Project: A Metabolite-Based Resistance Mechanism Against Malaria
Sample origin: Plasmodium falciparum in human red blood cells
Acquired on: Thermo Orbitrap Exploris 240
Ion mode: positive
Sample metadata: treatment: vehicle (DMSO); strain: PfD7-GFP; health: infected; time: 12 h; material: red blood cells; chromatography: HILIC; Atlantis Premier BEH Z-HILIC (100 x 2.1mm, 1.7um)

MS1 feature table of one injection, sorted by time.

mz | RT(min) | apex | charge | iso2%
342.0437 | 8.37 | 7.6e4 | - | -
79.2300 | 8.37 | 6.4e4 | - | -
555.0546 | 8.37 | 6.0e4 | 1 | 19
289.0406 | 8.38 | 7.2e4 | - | -
181.0372 | 8.38 | 6.2e4 | - | -
64.0156 | 8.40 | 5.3e5 | - | -
80.9476 | 8.40 | 3.5e5 | - | -
718.0207 | 8.42 | 2.8e5 | - | -
716.0237 | 8.42 | 2.2e5 | - | -
720.0178 | 8.42 | 2.0e5 | - | -
290.0018 | 8.42 | 1.3e5 | - | -
722.0149 | 8.42 | 1.2e5 | - | -
714.0268 | 8.42 | 1.2e5 | - | -
343.0050 | 8.42 | 8.7e4 | - | -
291.9989 | 8.42 | 7.4e4 | - | -
288.0048 | 8.42 | 6.8e4 | - | -
93.0187 | 8.42 | 6.4e4 | - | -
724.0120 | 8.42 | 5.8e4 | - | -
345.0020 | 8.42 | 5.7e4 | - | -
90.9763 | 8.43 | 4.1e5 | - | -
256.8203 | 8.45 | 4.2e5 | - | -
254.8232 | 8.45 | 3.1e5 | - | -
200.8588 | 8.45 | 2.5e5 | - | -
140.9032 | 8.45 | 2.2e5 | - | -
75.0996 | 8.45 | 2.1e5 | - | -
258.8173 | 8.45 | 1.9e5 | - | -
743.7591 | 8.45 | 1.1e5 | - | -
322.8104 | 8.46 | 5.2e5 | - | -
490.6513 | 8.46 | 3.9e5 | - | -
326.8046 | 8.46 | 3.6e5 | - | -
440.7245 | 8.46 | 3.5e5 | - | -
138.9062 | 8.46 | 3.4e5 | - | -
434.6898 | 8.46 | 3.4e5 | - | -
382.7660 | 8.46 | 3.3e5 | - | -
488.6543 | 8.46 | 3.2e5 | - | -
428.6987 | 8.46 | 3.0e5 | - | -
372.7373 | 8.46 | 3.0e5 | - | -
442.7217 | 8.46 | 2.8e5 | - | -
492.6484 | 8.46 | 2.3e5 | - | -
380.7691 | 8.46 | 2.3e5 | - | -
318.7728 | 8.46 | 2.3e5 | - | -
374.7343 | 8.46 | 2.3e5 | - | -
777.4854 | 8.46 | 1.6e5 | - | -
370.7402 | 8.46 | 1.4e5 | - | -
376.7313 | 8.46 | 1.2e5 | - | -
121.9741 | 8.46 | 1.1e5 | - | -
436.6868 | 8.46 | 1.1e5 | - | -
550.6068 | 8.46 | 8.9e4 | - | -
546.6128 | 8.46 | 8.3e4 | - | -
392.7948 | 8.48 | 4.9e5 | - | -
460.7820 | 8.48 | 4.4e5 | - | -
390.7978 | 8.48 | 4.1e5 | - | -
458.7850 | 8.48 | 3.7e5 | - | -
528.7692 | 8.48 | 3.2e5 | - | -
526.7722 | 8.48 | 2.8e5 | - | -
450.7532 | 8.48 | 2.7e5 | - | -
518.7405 | 8.48 | 2.5e5 | - | -
462.7791 | 8.48 | 2.3e5 | - | -
264.8519 | 8.48 | 2.3e5 | - | -
336.8334 | 8.48 | 2.1e5 | - | -
394.7918 | 8.48 | 2.1e5 | - | -
586.7275 | 8.48 | 2.1e5 | - | -
448.7563 | 8.48 | 2.0e5 | - | -
266.8490 | 8.48 | 1.9e5 | - | -
210.8876 | 8.48 | 1.8e5 | - | -
530.7662 | 8.48 | 1.7e5 | - | -
654.7150 | 8.48 | 1.6e5 | - | -
588.7245 | 8.48 | 1.4e5 | - | -
584.7306 | 8.48 | 1.3e5 | - | -
87.0438 | 8.48 | 7.8e4 | - | -
538.7979 | 8.49 | 5.3e5 | - | -
536.8009 | 8.49 | 5.2e5 | - | -
104.0703 | 8.49 | 5.1e5 | - | -
276.8777 | 8.49 | 4.9e5 | - | -
604.7882 | 8.49 | 3.6e5 | - | -
672.7756 | 8.49 | 3.2e5 | - | -
596.7565 | 8.49 | 3.0e5 | - | -
606.7851 | 8.49 | 2.9e5 | - | -
674.7723 | 8.49 | 2.7e5 | - | -
404.8206 | 8.49 | 2.6e5 | - | -
594.7595 | 8.49 | 2.4e5 | - | -
150.9320 | 8.49 | 1.9e5 | - | -
346.8621 | 8.49 | 1.8e5 | - | -
664.7436 | 8.49 | 1.8e5 | - | -
472.8076 | 8.49 | 1.8e5 | - | -
662.7465 | 8.49 | 1.7e5 | - | -
540.7947 | 8.49 | 1.5e5 | - | -
598.7537 | 8.49 | 1.5e5 | - | -
732.7310 | 8.49 | 1.5e5 | - | -
482.8362 | 8.49 | 1.5e5 | - | -
608.7817 | 8.49 | 1.5e5 | - | -
666.7407 | 8.49 | 1.3e5 | - | -
800.7180 | 8.49 | 1.3e5 | - | -
676.7696 | 8.49 | 1.1e5 | - | -
730.7337 | 8.49 | 9.9e4 | - | -
790.6890 | 8.49 | 8.6e4 | - | -
724.6995 | 8.49 | 8.1e4 | - | -
278.8749 | 8.49 | 8.0e4 | - | -
744.7568 | 8.49 | 7.0e4 | - | -
734.7280 | 8.49 | 6.8e4 | - | -
